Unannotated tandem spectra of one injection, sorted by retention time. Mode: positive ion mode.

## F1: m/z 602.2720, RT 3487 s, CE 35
Ion m/z;norm. int.
215.0592;0.021
231.1320;0.038
257.0859;0.047
277.2435;0.074
437.3141;0.426
454.7305;0.060
455.3923;0.250
473.3488;0.086
509.3757;0.059
527.3923;0.071
566.3025;0.054
583.5316;0.089
584.2827;1.000

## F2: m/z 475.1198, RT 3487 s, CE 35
Ion m/z;norm. int.
227.0687;0.049
271.1370;0.064
389.1630;0.051
399.4060;0.025
431.2412;1.000
457.4292;0.030

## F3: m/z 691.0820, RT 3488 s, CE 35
Ion m/z;norm. int.
240.9813;0.073
257.0184;0.098
312.2876;0.079
329.3262;0.069
383.4433;0.067
384.4318;0.088
400.8850;0.067
415.4338;0.236
423.3228;0.115
441.2369;0.146
443.1472;0.104
450.8682;0.071
539.1839;0.075
541.3409;0.069
543.2766;0.213
544.4724;0.130
554.1874;0.107
569.5477;0.069
586.4400;0.069
602.4197;0.135
608.3183;0.064
609.5153;0.188
615.4343;0.172
616.4932;0.253
627.2390;0.121
643.6749;0.182
644.5833;0.288
646.4788;0.109
647.4459;0.248
654.3691;0.246
655.3466;0.103
656.9534;0.067
668.1734;0.080
669.7454;0.145
672.3380;1.000
673.3908;0.431

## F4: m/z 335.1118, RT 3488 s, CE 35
Ion m/z;norm. int.
233.0159;1.000
251.2113;0.106
252.2500;0.021
288.2049;0.043
306.2279;0.073
316.2212;0.069
317.1425;0.040

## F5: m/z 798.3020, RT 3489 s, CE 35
Ion m/z;norm. int.
275.3039;0.032
343.2499;0.022
377.2011;0.037
453.2570;0.030
506.2809;0.023
548.3645;0.027
576.2757;0.111
577.4114;0.021
623.3959;0.025
633.4006;0.030
651.3965;0.499
652.4429;0.099
669.2473;0.130
670.3657;0.026
705.3834;0.068
736.5580;0.046
762.4542;0.023
780.4228;1.000
781.3969;0.174

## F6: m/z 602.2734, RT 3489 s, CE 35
Ion m/z;norm. int.
215.1451;0.023
231.1415;0.029
257.1533;0.047
277.2142;0.094
437.3532;0.438
455.2822;0.364
473.2889;0.103
509.3658;0.057
527.3354;0.061
566.3262;0.074
584.2608;1.000

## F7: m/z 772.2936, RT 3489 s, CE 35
Ion m/z;norm. int.
271.0540;0.043
433.1658;0.023
499.1805;0.023
593.4935;0.068
594.3641;0.056
611.4788;0.045
625.2222;0.107
626.3366;0.175
643.3488;0.163
644.4305;0.116
679.3843;0.026
697.4304;0.053
698.3568;0.020
722.2914;0.111
723.3432;0.135
736.5003;0.031
737.2967;0.041
740.2620;0.112
741.3986;0.125
754.2701;0.881
755.4006;1.000
761.1846;0.020

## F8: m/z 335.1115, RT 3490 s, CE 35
Ion m/z;norm. int.
233.0213;1.000
251.1637;0.082
288.1992;0.033
306.2217;0.065
316.2451;0.069
317.2142;0.033

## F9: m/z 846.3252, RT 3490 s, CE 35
Ion m/z;norm. int.
557.2854;0.038
592.3416;0.021
649.3173;0.088
667.4078;0.256
686.4235;0.043
699.4236;0.073
717.4525;0.113
796.3285;1.000
814.4280;0.054
828.1452;0.145

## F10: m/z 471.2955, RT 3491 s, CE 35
Ion m/z;norm. int.
292.3542;0.058
304.0433;0.035
316.2633;0.039
325.3059;0.149
342.3044;0.028
395.3769;0.027
437.2766;0.032
452.4356;0.167
453.4546;0.170
454.3757;1.000
455.3258;0.038

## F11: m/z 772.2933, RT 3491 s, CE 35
Ion m/z;norm. int.
271.2908;0.023
466.3638;0.022
593.2797;0.029
594.4055;0.059
625.3044;0.090
626.3491;0.161
643.3416;0.077
644.3795;0.082
698.2438;0.027
722.2726;0.045
723.3054;0.094
737.2801;0.043
740.2737;0.062
741.3755;0.074
754.3228;0.305
755.3310;1.000

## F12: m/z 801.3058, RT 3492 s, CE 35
Ion m/z;norm. int.
506.1845;0.021
507.1545;0.031
578.3443;0.099
579.3578;0.063
635.3508;0.028
651.3644;0.029
652.5372;0.109
653.3875;0.299
654.4069;0.291
671.2914;0.101
672.4053;0.034
707.3614;0.070
708.4141;0.034
738.3844;0.022
739.5529;0.044
764.2150;0.021
765.4786;0.021
782.3392;1.000
783.3553;0.816

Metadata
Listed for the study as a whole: Petroselinum crispum, blank sample
Acquired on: LTQ-FT (Thermo Fisher Scientific)
Sample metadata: cultivar: Paramount; tissue: root; organism: Petroselinum crispum; treatment: cultivation shelf grown
Title: LC-MS analysis of parsley
Accession: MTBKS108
